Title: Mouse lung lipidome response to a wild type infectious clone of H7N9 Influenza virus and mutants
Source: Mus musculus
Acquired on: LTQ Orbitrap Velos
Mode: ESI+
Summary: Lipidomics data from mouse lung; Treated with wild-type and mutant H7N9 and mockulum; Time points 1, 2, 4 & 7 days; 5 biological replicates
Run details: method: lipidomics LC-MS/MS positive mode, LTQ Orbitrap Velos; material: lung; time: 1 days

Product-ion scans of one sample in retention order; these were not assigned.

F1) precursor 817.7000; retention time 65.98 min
dominant (20-100%): 184.0764, 799.8175
intermediate (5-20%): 185.0622, 798.8638
minor (0-5%): 186.0618

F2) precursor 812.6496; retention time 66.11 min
dominant (20-100%): 627.5804, 753.6348, 795.6555
intermediate (5-20%): 183.9935, 197.0331, 207.9433, 605.5874, 671.7278, 752.7350, 777.7675, 794.7705
minor (0-5%): 184.9984, 341.2832, 392.1093, 629.6525, 725.5898, 754.8477, 763.7643, 793.8103

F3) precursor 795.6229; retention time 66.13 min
dominant (20-100%): 197.0198, 599.6152, 763.6575, 777.7096
intermediate (5-20%): 237.0663, 339.3515, 509.5192, 535.4445, 543.4818, 549.4666, 577.3770, 585.6097, 597.5890, 603.5691, 611.5951, 617.4357, 645.5354, 654.6741, 671.6099, 685.6482, 699.5675, 713.6085, 739.6183, 764.6954
minor (0-5%): 421.3596, 631.5919, 725.6144, 767.7821

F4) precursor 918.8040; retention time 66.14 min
dominant (20-100%): 575.5542, 577.6534, 591.5421, 617.6488, 619.6810, 873.7903
intermediate (5-20%): 589.4839, 593.6201, 602.6490, 603.6619, 616.8821, 618.6616, 621.6210, 900.7756, 901.9362
minor (0-5%): 637.6532, 855.9226, 858.7849, 859.7067

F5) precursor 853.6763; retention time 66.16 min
dominant (20-100%): 184.0723, 712.6273
intermediate (5-20%): 120.9655, 164.0068, 185.0765, 670.6077, 690.6421
minor (0-5%): 109.1018, 162.9542, 266.7699, 276.3048, 468.5294, 509.2886, 772.2473, 786.0770, 794.5724, 821.5848

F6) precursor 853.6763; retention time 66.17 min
dominant (20-100%): 712.7032, 794.6356, 810.7554
intermediate (5-20%): 184.0122, 597.5104, 670.6433, 711.7268, 835.8234, 836.8145
minor (0-5%): 577.5365, 793.6271, 834.6924

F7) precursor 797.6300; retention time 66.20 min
dominant (20-100%): 197.0624, 198.0612, 738.6858, 765.7095, 779.7452
intermediate (5-20%): 184.0784, 199.0800, 237.0814, 544.5650, 586.6996, 599.6119, 600.6848, 601.6976, 612.6906, 613.6891, 614.7094, 646.5870, 647.5569, 656.6663, 700.6053, 701.6870, 714.6307, 715.7264, 737.6300, 754.6614, 764.7023, 766.7295, 778.7267

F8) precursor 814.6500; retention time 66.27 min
dominant (20-100%): 184.0401, 493.5247, 575.5865, 629.6215, 796.8574, 797.7938
intermediate (5-20%): 185.1365, 467.5185, 515.5033, 517.4629, 519.5336, 521.6077, 541.6021, 543.5147, 547.5537, 569.6036, 571.5830, 573.6547, 599.6102, 601.6892, 625.6276, 673.7567, 779.8848, 795.7760
minor (0-5%): 313.2936, 597.6199, 754.7595

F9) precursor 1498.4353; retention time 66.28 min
dominant (20-100%): 600.8064, 601.6638, 873.5114, 874.4401, 897.5201, 898.5981, 899.6398
intermediate (5-20%): 360.1948, 480.2760, 599.6028, 603.5370, 625.6141, 878.7789, 879.7015, 881.4681, 1139.8494, 1245.8573, 1307.2444
minor (0-5%): 880.5665, 1215.9211

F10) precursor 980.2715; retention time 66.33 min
dominant (20-100%): 149.0443, 167.0547, 221.0834, 225.0419, 239.0939, 281.0500, 285.0086, 299.0606, 341.0165, 344.9749, 355.0686, 359.0274, 415.0352
intermediate (5-20%): 295.1021, 326.9636, 400.9828, 418.9934, 429.0872, 475.0011
minor (0-5%): 147.0648, 207.0303, 209.0108, 227.0217, 266.9976, 324.9856, 460.9491

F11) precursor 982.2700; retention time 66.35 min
dominant (20-100%): 149.0441, 167.0545, 221.0833, 225.0418, 239.0939, 281.0499, 285.0082, 299.0606, 300.0607, 341.0163, 344.9744, 355.0684, 359.0269, 360.0276, 361.0239
intermediate (5-20%): 150.0432, 222.0840, 223.0802, 226.0414, 227.0371, 282.0502, 283.0474, 286.0088, 287.0050, 301.0576, 342.0177, 343.0163, 357.0663

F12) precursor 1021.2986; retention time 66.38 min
dominant (20-100%): 575.1825, 839.7633, 851.9657, 1003.0951
intermediate (5-20%): 551.7814, 581.5057, 607.6740, 609.5105, 611.5916, 656.6495, 660.6488, 705.5360, 723.9678, 739.9539, 790.7527, 793.2427, 794.9691, 803.7888, 811.8505, 815.5513, 832.1267, 838.9053, 840.6360, 867.6207, 925.1351, 960.1176, 976.1959, 1004.1104

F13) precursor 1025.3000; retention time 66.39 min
dominant (20-100%): 252.0913, 293.7696, 371.0653, 415.4755, 429.3814, 445.1456, 451.5450, 479.5602, 496.5914, 576.8196, 620.7136, 685.8722, 837.9932, 842.1504, 852.9060, 863.7528, 903.1396, 910.1382, 911.0740, 940.7473, 948.3649, 965.8921, 974.1852, 990.7520, 1005.6185, 1007.0396, 1008.1614, 1023.2986

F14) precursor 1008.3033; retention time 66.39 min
dominant (20-100%): 265.0148, 282.0836, 355.1574, 429.1788, 430.1494, 503.2658, 504.2809, 562.0006, 597.8060, 614.7538, 629.9549, 704.8840, 726.6857, 826.9373, 878.9038, 884.8021, 909.6378, 922.2860, 946.0287, 947.9025, 948.6912, 966.0975, 973.2883, 974.0751, 977.0055, 980.5078, 991.1389, 992.0089

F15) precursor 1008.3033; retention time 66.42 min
dominant (20-100%): 281.1142, 340.9888, 429.1403, 503.1422, 591.3267, 628.7163, 714.5854, 777.6854, 796.9250, 825.5527, 898.9823, 915.6932, 918.5479, 975.9106, 990.1254, 990.9392
intermediate (5-20%): 498.4574, 510.4659, 529.2946, 589.5715, 663.0280, 697.7040, 793.5743, 830.8070, 947.9415, 949.9773, 966.1178, 966.8954

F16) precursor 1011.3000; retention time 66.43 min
dominant (20-100%): 254.9230, 267.9935, 281.2677, 355.0949, 505.1209, 548.4194, 605.5789, 668.7061, 741.7048, 751.5898, 769.5428, 806.6104, 826.1630, 828.7030, 837.9946, 870.0601, 879.8828, 881.8027, 885.7656, 948.0819, 951.0887, 952.8187, 966.2823, 976.9089, 990.1451, 992.4103, 993.1216, 994.0504

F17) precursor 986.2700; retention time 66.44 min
dominant (20-100%): 281.0196, 281.9949, 283.0003, 284.0070, 284.9546, 343.0103, 343.9603, 344.9687, 355.0540, 356.0341, 357.0324, 358.0323, 359.0145, 429.0658, 430.1011, 431.0652, 432.0760, 433.0804, 434.0778, 504.0932, 505.1159, 506.1275, 507.1044, 508.1022, 969.2394
intermediate (5-20%): 341.9733, 503.1769, 509.1013

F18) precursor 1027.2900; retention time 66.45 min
dominant (20-100%): 967.2051, 997.9551, 1008.9406, 1010.1017
intermediate (5-20%): 299.0036, 357.1578, 427.4265, 601.7084, 699.7354, 739.6012, 742.7571, 748.8102, 770.5923, 808.8934, 819.9468, 823.9551, 842.8134, 864.7802, 909.9930, 910.8934, 911.9076, 920.8989, 942.8207, 965.1631, 966.1782, 977.2242, 988.9080, 1013.0415

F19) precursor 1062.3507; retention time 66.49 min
dominant (20-100%): 627.7029, 628.5872, 655.7466, 683.7295, 771.3740, 778.8682, 801.8367, 811.1335, 839.9636, 901.7344, 1000.1215, 1017.0797, 1021.1245, 1044.9792, 1045.9025
intermediate (5-20%): 425.3610, 656.8002, 759.8915, 812.1989, 838.7521, 876.9696, 923.7772, 944.5625, 950.2010, 1019.1274, 1027.9606, 1032.9640, 1036.1146

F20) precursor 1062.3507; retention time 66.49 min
dominant (20-100%): 627.4980, 655.8066, 758.7974, 837.8604, 838.8927, 1001.8448, 1044.1288, 1044.9651
intermediate (5-20%): 428.1449, 430.4186, 648.5449, 649.4128, 694.3627, 759.5643, 797.1309, 801.6671, 807.7909, 819.6438, 823.8606, 840.8638, 849.7458, 890.8638, 899.8251, 922.9604, 947.5592, 1002.8975, 1010.8562, 1015.1208

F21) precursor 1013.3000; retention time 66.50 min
dominant (20-100%): 605.6926, 633.6296, 952.2234, 953.0728, 969.1116, 995.1215, 996.1128
intermediate (5-20%): 281.2519, 314.1810, 318.2423, 380.3343, 401.4139, 445.3548, 465.2317, 519.3685, 577.7465, 580.5368, 590.4386, 606.6674, 756.9357, 818.7085, 822.5746, 890.7844, 924.8965, 955.1193, 967.0656, 967.7627, 977.9659

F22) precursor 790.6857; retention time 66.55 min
dominant (20-100%): 184.0722
intermediate (5-20%): 95.0852, 185.0758, 492.4102, 493.4237, 494.4254, 519.4391, 520.4406, 548.4728, 574.4876
minor (0-5%): 109.1008, 121.1010, 124.9992, 602.5162

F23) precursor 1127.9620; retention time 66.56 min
dominant (20-100%): 341.2989, 356.1019, 429.2515, 1009.0441, 1040.1251, 1066.1788, 1068.8022, 1110.3645, 1111.0992, 1112.1179
intermediate (5-20%): 327.1039, 331.1215, 355.0798, 504.1866, 773.7545, 839.0380, 847.6667, 914.1028, 924.9473, 996.9752, 1051.4573, 1067.1567, 1070.0500, 1083.0540, 1083.8580, 1085.3074, 1093.1256, 1094.0763

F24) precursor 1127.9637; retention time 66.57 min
dominant (20-100%): 355.0112, 605.5474, 837.9464, 923.9432, 954.0337, 998.2048, 1066.2424, 1068.2383, 1069.9996, 1092.3330, 1109.0924, 1110.1415, 1111.6940
intermediate (5-20%): 429.1780, 491.4459, 823.4250, 839.9482, 841.8224, 843.0919, 843.8483, 982.0079, 1007.1796, 1010.9901, 1029.4288, 1042.5735, 1051.8427, 1054.0446, 1111.0500

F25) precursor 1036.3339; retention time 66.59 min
dominant (20-100%): 429.2470, 430.2925, 431.1499, 874.7343, 925.8184, 990.9896, 1000.0728, 1002.9447, 1018.0557, 1019.2239, 1019.8947
intermediate (5-20%): 332.2708, 401.1832, 402.2406, 433.0074, 765.9580, 775.5194, 778.7438, 828.7736, 849.8634, 885.1503, 890.7147, 901.8475, 915.8939, 976.0734, 979.9209, 1004.1516, 1027.1975

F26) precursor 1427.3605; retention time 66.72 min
dominant (20-100%): 577.6039, 851.5684
intermediate (5-20%): 823.4750, 993.9257, 1210.0710

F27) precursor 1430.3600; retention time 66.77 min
dominant (20-100%): 827.6882, 852.0796, 853.6250, 1270.2124, 1370.7339, 1377.0525, 1384.1434, 1386.1924, 1412.2500
intermediate (5-20%): 311.0591, 825.5731, 919.8568, 965.8594, 1210.1599

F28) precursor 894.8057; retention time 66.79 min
dominant (20-100%): 184.0722
intermediate (5-20%): 95.0852, 597.4780
minor (0-5%): 135.1164, 577.5098, 598.4910, 599.4923

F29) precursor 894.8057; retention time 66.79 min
dominant (20-100%): 577.6544, 578.5756, 579.6346, 597.6163, 620.5704, 621.6556, 639.6356, 877.8004
intermediate (5-20%): 575.4903, 592.5468, 593.5741, 594.5666, 595.5251, 596.5017, 598.6362, 599.6676, 600.5803, 601.6154, 603.6248, 605.6511, 611.5760, 612.5443, 613.6033, 615.5781, 619.6708, 809.7389, 859.8885, 876.8153

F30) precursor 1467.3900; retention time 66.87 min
dominant (20-100%): 602.6874, 749.8342, 828.6338, 877.8065, 884.5863, 901.4012, 1165.9366, 1298.6128, 1351.1085, 1387.3068, 1393.1752, 1409.3365, 1420.6831, 1421.5094, 1435.1301, 1449.5690
intermediate (5-20%): 655.8372, 662.8840, 837.8401, 851.4767, 921.6742, 1134.9904, 1186.7794, 1206.0229, 1248.9176, 1281.3307, 1363.1628, 1391.3394

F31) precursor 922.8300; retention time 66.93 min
dominant (20-100%): 577.5826, 603.6017, 837.7640, 859.8702
intermediate (5-20%): 575.5449, 579.5593, 605.6980, 621.6139, 639.5865, 640.5549, 904.9174
minor (0-5%): 578.4976, 604.7421, 620.6012, 638.6799, 641.5649, 642.6421, 644.7007

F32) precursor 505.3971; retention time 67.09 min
dominant (20-100%): 281.0820, 282.1798, 283.0539, 417.0756, 447.3292, 460.2956, 487.5163
intermediate (5-20%): 123.0539, 221.2155, 223.1767, 275.2029, 283.9302, 319.3264, 343.1334, 344.0392, 418.0277, 429.4272, 431.4070, 445.4802, 459.4660, 461.0850, 463.5084, 470.0225, 486.8129, 488.3561, 489.2527, 497.0498
minor (0-5%): 373.3270

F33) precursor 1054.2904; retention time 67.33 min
dominant (20-100%): 149.0440, 167.0543, 221.0830, 222.0839, 225.0417, 239.0935, 281.0497, 282.0500, 285.0080, 299.0602, 300.0601, 341.0159, 355.0679, 356.0682, 359.0262, 360.0267, 415.0343
intermediate (5-20%): 150.0434, 226.0426, 240.0930, 266.9978, 286.0078, 342.0171, 344.9749, 345.9767, 400.9830, 416.0357, 429.0875

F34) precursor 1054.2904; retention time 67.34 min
dominant (20-100%): 149.0441, 221.0833, 225.0418, 239.0937, 281.0498, 285.0083, 299.0604, 341.0163, 355.0683, 359.0270, 415.0344
intermediate (5-20%): 167.0545, 266.9977, 344.9748, 400.9829, 418.9929, 429.0869
minor (0-5%): 207.0310, 209.0105, 295.1013, 326.9632, 475.0026

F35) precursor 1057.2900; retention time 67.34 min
dominant (20-100%): 149.0441, 221.0830, 222.0835, 225.0416, 226.0411, 239.0934, 281.0496, 282.0498, 285.0082, 286.0081, 299.0602, 300.0612, 301.0573, 341.0163, 342.0161, 355.0678, 356.0681, 357.0658, 359.0265, 360.0274, 361.0245, 415.0342
intermediate (5-20%): 167.0545, 223.0797, 283.0468, 287.0051, 358.0656, 416.0345

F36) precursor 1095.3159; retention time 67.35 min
dominant (20-100%): 880.1359, 972.1499, 1035.1393, 1036.1986, 1078.1964
intermediate (5-20%): 430.3196, 499.4160, 521.6937, 522.5980, 572.3272, 574.3871, 604.5038, 649.6318, 658.7604, 760.4282, 812.9713, 831.6958, 837.9413, 839.6796, 869.2738, 944.7638, 964.9467, 987.8063, 1022.2865, 1034.1221, 1052.0481, 1061.0686, 1079.0032

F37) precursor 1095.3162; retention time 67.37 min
dominant (20-100%): 321.2057, 430.2176, 461.5222, 519.6192, 590.7353, 634.5323, 774.4147, 790.8472, 800.8578, 867.9072, 901.0533, 935.7970, 1013.7203, 1035.9834, 1037.1725, 1053.8508, 1066.0364, 1067.9117, 1077.2336
intermediate (5-20%): 386.4375, 571.6589, 641.9338, 765.5640, 788.1208, 1011.1230, 1059.9958

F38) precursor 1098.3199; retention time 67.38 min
dominant (20-100%): 341.0411, 429.1042, 443.3061, 622.6848, 684.8501, 782.7003, 856.7922, 939.1124, 1038.6886, 1064.0327, 1080.1718, 1081.0830, 1082.9117
intermediate (5-20%): 267.0209, 355.1642, 371.2269, 614.9435, 671.6467, 699.8790, 778.8976, 998.2485

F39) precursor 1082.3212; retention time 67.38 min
dominant (20-100%): 355.1136, 430.1246, 503.6041, 504.2544, 506.5903, 557.3811, 681.5713, 732.9304, 748.7650, 800.3712, 824.6216, 828.7888, 829.6733, 839.0134, 920.8749, 998.0408, 1024.1240, 1025.4734, 1048.0782, 1062.4250, 1065.2306, 1066.2612
intermediate (5-20%): 356.1683, 578.2966, 766.6526, 853.5966, 995.7747, 1038.1227

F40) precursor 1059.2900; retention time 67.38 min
dominant (20-100%): 149.0441, 150.0432, 151.0409, 167.0544, 221.0831, 222.0837, 223.0797, 225.0417, 226.0419, 227.0379, 239.0936, 281.0501, 282.0500, 283.0471, 285.0081, 287.0046, 299.0604, 300.0613, 301.0573, 343.0142, 355.0683, 356.0687, 357.0660, 358.0664, 359.0300, 360.0283, 361.0244
intermediate (5-20%): 362.0248

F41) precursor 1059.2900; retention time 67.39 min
dominant (20-100%): 281.0802, 282.0612, 283.0744, 343.0370, 355.1064, 356.1033, 357.1097, 358.0944, 359.0844, 429.1371, 430.1654, 431.1202, 432.1434, 504.1581, 505.1595, 506.1353, 507.1547, 1042.2557
intermediate (5-20%): 251.0222, 267.0181, 268.0326, 269.0007, 284.0687, 285.0953, 341.0299, 342.0416, 433.1306, 503.1649

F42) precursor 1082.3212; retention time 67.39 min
dominant (20-100%): 355.2077, 429.4484, 503.2077, 1022.2303, 1064.0636
intermediate (5-20%): 281.1364, 341.2507, 405.3255, 761.9984, 797.9054, 811.0692, 844.9349, 898.8163, 901.1315, 906.7748, 924.0454, 926.6450, 997.4636, 1006.1322, 1009.0688, 1019.1375, 1020.1512, 1021.0039, 1023.9084, 1024.6549, 1037.3588, 1045.8835, 1054.0741

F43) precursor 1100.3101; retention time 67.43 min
dominant (20-100%): 355.1836, 1011.8925, 1082.1438
intermediate (5-20%): 313.3785, 373.0899, 430.1345, 445.3257, 486.4280, 575.8452, 580.5929, 609.6854, 615.7095, 638.7614, 648.6396, 738.7928, 911.9922, 933.6299, 942.2043, 957.6998, 967.9070, 968.6471, 977.9514, 995.0305, 1000.2206, 1040.2540, 1044.7987, 1057.9934, 1065.1339

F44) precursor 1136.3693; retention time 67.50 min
dominant (20-100%): 1119.2019, 1120.1364
intermediate (5-20%): 478.6501, 487.3369, 509.3700, 642.4839, 684.4194, 768.8484, 831.3292, 852.7645, 880.6615, 882.1375, 899.1995, 900.8170, 974.7994, 987.9065, 992.3199, 1007.7742, 1038.4274, 1049.0944, 1064.9427, 1074.4186, 1075.4012, 1076.3708, 1077.9135, 1079.1454, 1092.1488, 1093.2828

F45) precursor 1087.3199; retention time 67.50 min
dominant (20-100%): 269.0190, 355.0016, 485.3670, 505.2690, 663.6410, 674.7795, 675.6844, 752.0447, 755.6713, 784.0397, 840.8020, 887.5985, 893.2151, 899.8298, 908.9528, 985.5645, 990.0624, 1006.2922, 1023.0178, 1024.2155, 1052.8000, 1069.1561, 1069.9874
intermediate (5-20%): 684.4625, 771.6968, 904.6169, 1042.2454, 1051.1493

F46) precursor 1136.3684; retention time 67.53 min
dominant (20-100%): 509.5188, 712.8614, 747.7094, 1073.7722, 1101.1526, 1118.1948, 1119.1360
intermediate (5-20%): 508.3377, 551.9552, 642.4947, 685.4741, 699.7289, 803.0570, 839.6986, 880.7584, 947.5531, 966.0789, 1006.0193, 1034.9781, 1037.1036, 1051.8895, 1075.0410, 1077.0679, 1090.2539, 1100.1547, 1102.0371, 1121.6284, 1126.4269

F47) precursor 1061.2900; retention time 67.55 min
dominant (20-100%): 149.0439, 150.0417, 151.0406, 221.0840, 222.0840, 223.0786, 225.0424, 226.0425, 227.0376, 239.0931, 281.0498, 282.0510, 283.0475, 285.0067, 286.0060, 287.0052, 288.0051, 299.0614, 300.0599, 301.0574, 302.0583, 357.0630, 361.0227, 362.0266
intermediate (5-20%): 241.0900, 342.0175, 345.0100, 355.0651

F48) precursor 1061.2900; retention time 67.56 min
dominant (20-100%): 268.9779, 281.0354, 282.0293, 283.0323, 284.0434, 285.0257, 344.0406, 355.1095, 356.1002, 357.0924, 358.1993, 359.0798, 360.0707, 430.2474, 431.1339, 432.1541, 433.1249, 434.1288, 505.1647, 506.1480, 507.1684, 508.1617, 1044.3726
intermediate (5-20%): 267.0155, 343.0227, 345.0305, 429.1210, 504.2607

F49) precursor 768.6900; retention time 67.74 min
dominant (20-100%): 468.4684, 469.4736, 493.4862, 494.4912, 495.4665, 496.4770, 497.5025, 522.5233, 523.5156, 550.5444, 551.5549, 578.5857, 579.5889, 751.7874
intermediate (5-20%): 466.4533, 467.4622, 521.5213, 524.5229, 525.5414, 577.5955, 607.6074, 627.6125, 751.1393
minor (0-5%): 549.5302

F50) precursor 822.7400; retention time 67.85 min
dominant (20-100%): 541.4651, 543.4897, 569.4985, 595.4925, 623.5272
intermediate (5-20%): 521.5165, 522.5254, 523.5176, 524.4879, 547.5071, 548.4991, 549.5112, 550.5247, 551.5510, 567.5033, 573.5596, 575.5626, 576.5637, 577.5397, 597.4988, 604.6045, 804.7301, 805.7963
minor (0-5%): 519.5551, 525.4942, 574.5675, 605.5790, 763.5833

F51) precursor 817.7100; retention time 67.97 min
dominant (20-100%): 184.0221
intermediate (5-20%): 185.0100, 798.7769, 799.7728
